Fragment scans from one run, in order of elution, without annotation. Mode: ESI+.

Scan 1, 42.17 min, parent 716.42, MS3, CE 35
mz,intensity
441.393,15
608.554,18
634.656,11
637.535,31
653.156,20
675.444,74
683.276,13
684.475,999
685.498,76
687.010,34
707.681,60

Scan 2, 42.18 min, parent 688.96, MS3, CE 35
mz,intensity
427.151,56
486.842,48
512.877,44
548.802,100
608.930,81
625.281,64
639.257,104
640.708,163
663.903,191
669.068,95
669.674,127
673.238,66
674.031,30
675.760,57
677.541,999
678.407,67
680.217,287
681.197,18

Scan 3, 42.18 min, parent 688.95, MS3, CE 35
mz,intensity
428.083,29
517.366,71
613.851,29
629.003,105
635.396,25
637.558,57
641.270,15
664.076,217
668.720,39
675.958,41
677.834,999
679.865,710
681.531,136
682.536,95

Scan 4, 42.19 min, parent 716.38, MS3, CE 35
mz,intensity
309.136,11
569.534,23
602.445,29
607.356,26
646.385,18
652.334,18
679.906,54
684.363,999
685.212,41
687.347,14
688.918,41
705.093,19
707.736,41

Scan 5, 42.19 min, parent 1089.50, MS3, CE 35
mz,intensity
545.030,191
618.548,267
662.472,219
685.739,241
725.749,215
728.442,380
761.098,157
794.525,248
863.916,324
888.198,236
903.865,166
926.549,232
927.738,198
976.602,194
977.366,286
979.788,591
986.544,827
993.084,284
994.006,993
998.259,223
1003.456,162
1009.959,156
1029.739,368
1038.313,336
1058.944,244
1060.463,999
1064.664,625
1069.591,529

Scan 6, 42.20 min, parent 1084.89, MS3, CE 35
mz,intensity
553.446,158
600.592,100
650.632,81
673.559,116
701.445,187
758.502,152
802.309,91
838.548,120
846.239,105
863.651,136
866.341,112
874.409,131
895.668,114
904.703,119
917.275,403
919.740,426
929.473,107
936.526,94
945.634,150
961.580,166
966.178,111
985.684,210
988.196,80
1024.671,135
1056.303,393
1058.946,145
1060.433,999
1063.589,81

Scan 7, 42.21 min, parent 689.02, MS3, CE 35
mz,intensity
242.212,13
470.782,12
517.081,23
606.775,32
609.212,11
632.603,11
634.957,272
639.014,36
639.668,81
656.656,17
660.951,39
663.931,203
667.232,27
669.134,130
673.500,191
677.756,999
679.079,65
680.009,82

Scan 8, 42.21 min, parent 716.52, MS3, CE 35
mz,intensity
554.434,12
570.309,12
635.328,10
652.585,65
658.145,25
669.270,27
677.302,28
677.961,13
679.941,192
680.683,10
684.519,999
685.557,41
687.414,13
691.513,19
704.758,72
706.205,10
707.993,20

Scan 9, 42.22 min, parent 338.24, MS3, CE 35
mz,intensity
143.117,16
163.040,43
180.990,19
279.073,999

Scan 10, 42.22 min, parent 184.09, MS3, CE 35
mz,intensity
60.138,11
85.965,999
124.802,676
165.794,23

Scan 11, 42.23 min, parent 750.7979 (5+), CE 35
mz,intensity
629.358,142
677.647,320
681.995,289
684.600,629
688.933,911
711.872,114
716.480,999
721.108,933
724.938,123
740.103,173
740.722,280
781.493,267
813.799,290
846.273,283
852.324,469
871.621,387
905.942,141
912.276,134
918.122,168
918.754,118
961.138,522
999.530,213
1973.659,388
1975.253,179
1976.621,188
1983.063,420
1987.531,177
1998.526,265

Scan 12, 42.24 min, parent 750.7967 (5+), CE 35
mz,intensity
629.390,121
677.542,327
681.890,232
684.493,362
688.917,586
711.885,101
716.315,999
720.825,377
721.441,325
726.072,88
740.553,245
781.129,115
781.757,168
813.745,173
846.069,245
852.268,666
871.545,288
905.937,101
912.297,165
918.311,258
960.844,489
998.546,112
999.614,183
1917.266,134
1967.823,88
1977.587,218
1993.359,288
1997.790,396

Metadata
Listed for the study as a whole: food metagenome, blank sample
Mass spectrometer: LTQ-FT (Thermo Fisher Scientific)
Sample: food: Liquid milk; organism: food metagenome
Dataset: Untargeted metabolome analysis of foods using LC-MS (1)
